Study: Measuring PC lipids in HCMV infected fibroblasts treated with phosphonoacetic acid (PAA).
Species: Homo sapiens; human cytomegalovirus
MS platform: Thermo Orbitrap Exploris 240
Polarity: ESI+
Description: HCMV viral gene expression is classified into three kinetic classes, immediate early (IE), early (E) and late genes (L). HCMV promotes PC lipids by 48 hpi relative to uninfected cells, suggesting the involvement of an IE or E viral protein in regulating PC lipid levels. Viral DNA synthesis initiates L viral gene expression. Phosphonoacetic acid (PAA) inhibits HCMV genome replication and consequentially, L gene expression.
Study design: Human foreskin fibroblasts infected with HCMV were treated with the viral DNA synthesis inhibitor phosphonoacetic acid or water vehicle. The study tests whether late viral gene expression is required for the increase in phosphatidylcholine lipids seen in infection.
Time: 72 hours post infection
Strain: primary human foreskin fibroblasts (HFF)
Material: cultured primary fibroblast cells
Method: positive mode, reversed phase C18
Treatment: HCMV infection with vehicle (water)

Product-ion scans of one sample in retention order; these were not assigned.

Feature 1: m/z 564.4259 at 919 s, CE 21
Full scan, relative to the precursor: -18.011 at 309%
mz | relative abundance
---: | ---:
112.0848 | 95
212.7572 | 93
237.1124 | 100
391.8148 | 98
485.3018 | 92
488.0677 | 92

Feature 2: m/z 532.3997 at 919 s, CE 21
mz | relative abundance
---: | ---:
56.7895 | 19
57.2949 | 19
69.5135 | 20
77.4424 | 20
106.5041 | 22
142.1228 | 100
180.5303 | 21
186.0152 | 20
203.0709 | 21
243.3950 | 20

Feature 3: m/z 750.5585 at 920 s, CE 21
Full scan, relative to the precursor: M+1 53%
mz | relative abundance
---: | ---:
88.1120 | 100
750.5582 | 55

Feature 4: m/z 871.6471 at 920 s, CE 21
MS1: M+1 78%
mz | relative abundance
---: | ---:
95.0292 | 10
200.8753 | 10
209.2013 | 100
243.8524 | 11
316.2751 | 10
337.1303 | 12
357.2108 | 11
373.1737 | 12
624.6089 | 11
624.8626 | 13

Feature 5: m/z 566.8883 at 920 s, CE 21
mz | relative abundance
---: | ---:
158.9640 | 100
281.2946 | 46
282.2794 | 66
283.2822 | 92
299.3057 | 100
300.3086 | 55
310.3115 | 61
311.3147 | 82
328.3387 | 65
430.9144 | 74

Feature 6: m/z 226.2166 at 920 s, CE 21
mz | relative abundance
---: | ---:
63.9053 | 2
64.9506 | 2
86.0965 | 4
100.1121 | 3
102.1278 | 4
126.1276 | 6
154.1592 | 6
166.1590 | 2
184.1697 | 4
226.2167 | 100

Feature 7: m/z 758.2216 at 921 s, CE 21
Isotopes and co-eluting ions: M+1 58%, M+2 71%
mz | relative abundance
---: | ---:
149.0452 | 8
281.0511 | 12
299.0619 | 29
341.0186 | 7
355.0695 | 13
359.0291 | 16
415.0371 | 13
429.0873 | 13
503.1072 | 10
758.2221 | 100

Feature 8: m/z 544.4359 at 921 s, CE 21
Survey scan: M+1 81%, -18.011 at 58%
mz | relative abundance
---: | ---:
158.9637 | 50
167.9945 | 53
227.0837 | 100
295.9496 | 50
421.3085 | 46

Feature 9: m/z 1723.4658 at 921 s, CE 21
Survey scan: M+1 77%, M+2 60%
mz | relative abundance
---: | ---:
281.0508 | 10
299.0622 | 13
337.2370 | 9
355.0698 | 37
356.0699 | 9
359.0274 | 10
429.0876 | 17
775.8802 | 9
1379.5125 | 9
1723.4620 | 100

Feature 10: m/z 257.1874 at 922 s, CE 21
mz | relative abundance
---: | ---:
59.9370 | 1
74.9052 | 1
195.0128 | 4
198.9945 | 1
235.7590 | 1
257.1876 | 100

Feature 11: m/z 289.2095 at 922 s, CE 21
mz | relative abundance
---: | ---:
88.1120 | 100
117.8975 | 13
226.8055 | 12

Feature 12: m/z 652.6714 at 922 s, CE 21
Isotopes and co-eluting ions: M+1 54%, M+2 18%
mz | relative abundance
---: | ---:
69.8956 | 8
88.1121 | 100
112.0285 | 7
132.9920 | 8
217.9540 | 8
454.2899 | 9
521.7404 | 7
565.5646 | 11
566.6349 | 9
652.6714 | 45
